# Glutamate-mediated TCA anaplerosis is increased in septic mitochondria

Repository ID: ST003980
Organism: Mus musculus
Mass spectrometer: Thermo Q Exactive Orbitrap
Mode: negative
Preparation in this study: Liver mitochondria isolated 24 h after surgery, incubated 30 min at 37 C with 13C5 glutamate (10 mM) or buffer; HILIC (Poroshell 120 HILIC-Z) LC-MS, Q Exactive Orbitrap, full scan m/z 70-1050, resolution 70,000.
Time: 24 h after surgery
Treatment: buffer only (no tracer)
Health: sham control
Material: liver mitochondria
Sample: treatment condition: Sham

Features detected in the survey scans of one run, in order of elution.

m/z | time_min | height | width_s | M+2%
948.366 | 30.29 | 3.6e5 | 4 | -
481.403 | 30.29 | 2.1e5 | 7 | -
401.292 | 30.30 | 4.6e5 | 12 | -
326.189 | 30.31 | 2.2e6 | 5 | -
595.291 | 30.31 | 1.7e6 | 5 | 6
332.272 | 30.31 | 2.2e5 | 55 | -
415.356 | 30.32 | 3.0e6 | 8 | 3
263.166 | 30.32 | 2.2e5 | 6 | -
95.953 | 30.33 | 3.7e5 | 112 | -
291.201 | 30.33 | 3.7e5 | 8 | -
399.324 | 30.33 | 3.6e5 | 19 | -
341.129 | 30.33 | 3.5e5 | 6 | -
281.108 | 30.33 | 3.3e5 | 6 | -
315.255 | 30.33 | 2.4e5 | 8 | -
326.189 | 30.34 | 2.5e6 | 3 | -
271.229 | 30.34 | 1.2e6 | 6 | -
421.228 | 30.34 | 8.8e5 | 5 | -
485.281 | 30.34 | 5.5e5 | 5 | -
99.926 | 30.34 | 2.4e5 | 64 | -
525.368 | 30.34 | 2.3e5 | 5 | -
643.290 | 30.35 | 5.2e5 | 5 | -
701.292 | 30.35 | 4.2e5 | 5 | -
351.216 | 30.35 | 2.6e5 | 8 | -
493.403 | 30.35 | 2.2e5 | 8 | -
569.233 | 30.36 | 1.9e5 | 4 | -
397.356 | 30.37 | 4.1e5 | 6 | -
384.223 | 30.37 | 3.5e5 | 5 | -
413.376 | 30.38 | 2.1e6 | 7 | 4
338.271 | 30.38 | 5.3e5 | 7 | -
457.378 | 30.38 | 3.7e5 | 6 | -
246.151 | 30.38 | 3.2e5 | 6 | -
211.171 | 30.38 | 2.5e5 | 8 | -
359.256 | 30.38 | 2.3e5 | 6 | -
428.351 | 30.39 | 3.0e5 | 9 | -
373.047 | 30.39 | 2.1e5 | 5 | -
247.171 | 30.40 | 3.6e5 | 6 | -
544.270 | 30.40 | 3.4e6 | 5 | 5
568.270 | 30.40 | 2.4e6 | 5 | 6
529.307 | 30.40 | 2.3e5 | 5 | -
430.367 | 30.41 | 6.0e5 | 10 | -
370.345 | 30.41 | 5.7e5 | 10 | -
257.213 | 30.41 | 4.2e5 | 11 | -
312.219 | 30.41 | 3.7e5 | 5 | -
496.414 | 30.41 | 3.4e5 | 6 | -
526.461 | 30.42 | 3.5e5 | 19 | -
425.376 | 30.43 | 4.4e5 | 7 | -
205.160 | 30.44 | 1.9e6 | 14 | -
125.097 | 30.46 | 1.4e6 | 14 | -
391.273 | 30.46 | 4.7e5 | 6 | -
429.335 | 30.46 | 3.7e5 | 8 | -
441.314 | 30.46 | 2.2e5 | 10 | -
369.277 | 30.46 | 2.1e5 | 9 | -
362.256 | 30.47 | 2.5e6 | 8 | -
531.275 | 30.47 | 4.8e5 | 6 | -
473.398 | 30.48 | 5.8e5 | 17 | -
207.167 | 30.49 | 2.5e5 | 3 | -
371.293 | 30.50 | 4.2e5 | 7 | -
165.041 | 30.51 | 1.2e6 | 6 | -
455.267 | 30.51 | 2.8e5 | 5 | -
325.169 | 30.51 | 2.4e5 | 6 | -
443.387 | 30.51 | 2.1e5 | 7 | -
432.223 | 30.52 | 2.7e6 | 5 | 4
325.195 | 30.52 | 8.6e5 | 6 | -
149.010 | 30.52 | 4.7e5 | 7 | -
681.478 | 30.52 | 2.1e5 | 6 | -
619.290 | 30.53 | 2.0e6 | 6 | 7
346.251 | 30.53 | 8.9e5 | 6 | -
213.187 | 30.53 | 7.1e5 | 11 | -
297.244 | 30.54 | 1.8e6 | 18 | -
407.189 | 30.54 | 1.3e6 | 6 | -
337.185 | 30.54 | 5.7e5 | 25 | -
321.221 | 30.54 | 4.7e5 | 6 | -
183.012 | 30.54 | 4.7e5 | 7 | -
265.182 | 30.54 | 3.6e5 | 6 | -
595.291 | 30.54 | 2.8e5 | 6 | -
657.460 | 30.54 | 2.3e5 | 6 | -
203.130 | 30.55 | 4.4e5 | 14 | -
457.378 | 30.55 | 3.1e5 | 6 | -
425.308 | 30.55 | 2.4e5 | 18 | -
503.267 | 30.55 | 2.4e5 | 5 | -
409.345 | 30.55 | 2.4e5 | 11 | -
651.377 | 30.55 | 2.3e5 | 5 | -
81.298 | 30.55 | 2.2e5 | 6 | -
433.333 | 30.55 | 2.1e5 | 7 | -
820.515 | 30.55 | 1.9e5 | 6 | -
455.423 | 30.56 | 6.2e5 | 16 | -
338.271 | 30.57 | 4.3e5 | 7 | -
397.356 | 30.57 | 3.9e5 | 6 | 18
291.201 | 30.57 | 2.8e5 | 10 | -
449.353 | 30.57 | 2.3e5 | 11 | -
413.376 | 30.58 | 3.5e6 | 6 | 3
271.229 | 30.58 | 1.9e6 | 6 | -
638.546 | 30.58 | 4.1e5 | 10 | -
205.166 | 30.58 | 2.1e5 | 5 | -
325.196 | 30.59 | 7.4e5 | 9 | -
478.403 | 30.59 | 3.3e5 | 6 | -
317.213 | 30.59 | 2.4e5 | 6 | -
924.366 | 30.59 | 2.0e5 | 5 | -
538.424 | 30.60 | 3.7e5 | 6 | -
637.542 | 30.61 | 8.0e5 | 11 | -
353.175 | 30.62 | 1.4e6 | 5 | 9
514.380 | 30.62 | 2.3e5 | 6 | -
803.599 | 30.62 | 2.0e5 | 18 | -
237.187 | 30.63 | 1.2e6 | 6 | -
321.245 | 30.63 | 4.0e5 | 13 | -
695.631 | 30.63 | 2.6e5 | 9 | -
284.224 | 30.64 | 1.5e6 | 7 | -
555.275 | 30.65 | 8.0e5 | 5 | -
284.260 | 30.65 | 2.9e5 | 3 | -
196.171 | 30.65 | 1.9e5 | 8 | -
344.245 | 30.65 | 1.9e6 | 7 | -
507.275 | 30.65 | 8.8e5 | 6 | -
566.481 | 30.65 | 8.3e5 | 6 | -
443.387 | 30.66 | 3.2e5 | 7 | -
272.224 | 30.67 | 1.2e6 | 6 | -
282.245 | 30.67 | 3.8e5 | 16 | -
366.227 | 30.67 | 3.2e5 | 16 | -
168.176 | 30.67 | 3.0e5 | 6 | -
683.387 | 30.67 | 1.9e5 | 17 | -
563.506 | 30.68 | 4.9e6 | 9 | 9
627.540 | 30.68 | 6.0e5 | 16 | -
70.314 | 30.68 | 5.1e5 | 14 | -
728.613 | 30.68 | 3.9e5 | 15 | -
282.261 | 30.68 | 3.4e5 | 14 | -
429.335 | 30.68 | 3.2e5 | 7 | -
317.226 | 30.68 | 2.5e5 | 11 | -
554.481 | 30.68 | 1.9e5 | 5 | -
585.488 | 30.69 | 1.5e6 | 12 | -
445.256 | 30.69 | 5.8e5 | 21 | -
800.580 | 30.69 | 3.1e5 | 200 | -
349.237 | 30.69 | 2.9e5 | 16 | -
341.271 | 30.69 | 2.1e5 | 14 | -
613.525 | 30.70 | 1.6e6 | 17 | 9
364.256 | 30.70 | 1.5e6 | 17 | -
621.306 | 30.70 | 1.4e6 | 5 | 8
776.580 | 30.70 | 2.6e5 | 13 | -
434.239 | 30.70 | 1.9e5 | 5 | -
343.229 | 30.71 | 1.2e6 | 9 | -
727.610 | 30.71 | 8.0e5 | 14 | -
281.261 | 30.71 | 7.5e5 | 10 | -
983.809 | 30.71 | 2.7e5 | 12 | -
344.281 | 30.72 | 3.1e5 | 5 | -
281.267 | 30.72 | 2.5e5 | 6 | -
1038.802 | 30.72 | 1.9e5 | 15 | -
667.490 | 30.73 | 2.1e5 | 13 | -
281.258 | 30.74 | 1.5e6 | 8 | -
802.596 | 30.74 | 3.9e5 | 14 | -
281.263 | 30.74 | 3.5e5 | 10 | -
377.232 | 30.74 | 2.9e5 | 6 | -
125.097 | 30.75 | 3.2e6 | 7 | -
319.229 | 30.75 | 2.1e6 | 6 | -
203.130 | 30.75 | 1.0e6 | 6 | -
347.245 | 30.75 | 7.2e5 | 6 | -
323.200 | 30.75 | 6.8e5 | 6 | -
143.108 | 30.75 | 4.3e5 | 10 | -
335.258 | 30.75 | 2.7e5 | 23 | -
570.484 | 30.76 | 1.9e6 | 6 | -
950.381 | 30.76 | 3.8e5 | 5 | -
344.232 | 30.76 | 2.7e5 | 9 | -
223.171 | 30.79 | 3.9e5 | 6 | -
483.275 | 30.79 | 2.2e5 | 5 | -
269.213 | 30.80 | 3.8e6 | 7 | -
397.309 | 30.80 | 2.6e5 | 6 | -
337.287 | 30.80 | 2.3e5 | 9 | -
327.255 | 30.81 | 3.5e5 | 7 | -
550.461 | 30.82 | 2.8e5 | 7 | -
653.303 | 30.83 | 2.2e5 | 4 | -
297.244 | 30.84 | 3.1e6 | 8 | -
533.290 | 30.84 | 3.8e5 | 5 | -
413.376 | 30.85 | 3.1e6 | 7 | 4
357.313 | 30.85 | 2.3e5 | 21 | -
679.636 | 30.86 | 2.1e5 | 9 | -
337.206 | 30.87 | 2.1e6 | 5 | -
339.328 | 30.87 | 2.1e5 | 54 | -
205.160 | 30.88 | 4.6e6 | 3 | -
458.406 | 30.88 | 3.5e5 | 14 | -
353.217 | 30.89 | 3.8e5 | 28 | -
371.293 | 30.89 | 2.5e5 | 8 | -
301.161 | 30.90 | 6.5e5 | 7 | -
338.316 | 30.90 | 4.2e5 | 27 | -
457.403 | 30.90 | 1.2e6 | 15 | -
621.306 | 30.90 | 4.1e5 | 6 | -
597.306 | 30.91 | 2.4e5 | 6 | -
249.187 | 30.93 | 1.9e6 | 6 | -
337.312 | 30.95 | 1.8e6 | 30 | -
496.270 | 30.96 | 1.3e6 | 6 | 4
557.291 | 30.96 | 4.0e5 | 5 | -
487.413 | 30.96 | 1.9e5 | 10 | -
331.269 | 30.97 | 1.2e6 | 45 | -
300.264 | 30.98 | 2.6e5 | 12 | -
386.238 | 30.99 | 2.9e5 | 6 | -
500.409 | 31.00 | 2.1e5 | 7 | -
299.235 | 31.01 | 1.7e6 | 6 | -
299.260 | 31.01 | 1.3e6 | 12 | -
213.187 | 31.01 | 1.3e6 | 9 | -
422.329 | 31.01 | 1.2e6 | 23 | -
421.205 | 31.01 | 6.8e5 | 7 | -
150.002 | 31.01 | 6.3e5 | 6 | -
332.272 | 31.01 | 2.7e5 | 21 | -
413.376 | 31.02 | 2.4e6 | 12 | 5
